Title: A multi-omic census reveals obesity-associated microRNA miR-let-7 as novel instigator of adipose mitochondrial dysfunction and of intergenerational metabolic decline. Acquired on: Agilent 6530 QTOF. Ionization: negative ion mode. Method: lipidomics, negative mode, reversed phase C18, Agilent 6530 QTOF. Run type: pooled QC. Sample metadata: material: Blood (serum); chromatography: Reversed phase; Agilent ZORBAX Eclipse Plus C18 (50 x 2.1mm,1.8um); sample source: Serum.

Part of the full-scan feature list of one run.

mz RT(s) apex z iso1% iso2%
101.003 585 1.3e3 - - -
400.146 585 1.4e3 - - -
209.005 585 1.7e3 - - -
766.729 585 1.4e3 1 46 -
59.077 586 2.1e3 - - -
567.009 586 9.9e2 - - -
265.147 586 1.2e3 - - -
810.753 586 1.4e3 1 54 -
695.004 586 9.6e2 - - -
750.731 586 9.4e2 - - -
223.140 587 1.5e3 - - -
305.164 587 1.2e3 - - -
101.000 587 1.2e3 - - -
217.120 587 1.3e3 - - -
277.184 587 1.1e3 - - -
587.000 587 1.0e3 - - -
365.032 588 9.3e2 - - -
283.030 588 1.5e3 - - -
59.098 588 1.2e3 - - -
438.968 589 9.2e2 - - -
611.308 589 9.1e2 - - -
101.004 589 1.2e3 - - -
389.290 589 1.0e3 - - -
155.001 589 1.8e3 - - -
552.035 590 1.2e3 - - -
376.101 590 1.1e3 - - -
365.032 590 9.6e2 - - -
269.088 590 1.3e3 - - -
447.025 590 9.8e2 - - -
283.032 590 1.5e3 - - -
277.183 590 1.2e3 - - -
359.000 590 1.2e3 - - -
628.017 591 1.0e3 - - -
305.163 591 1.3e3 - - -
288.011 591 9.3e2 - - -
100.999 592 1.3e3 - - -
358.994 592 1.1e3 - - -
482.151 592 9.3e2 - - -
1034.338 592 1.0e3 - - -
321.002 592 1.5e3 - - -
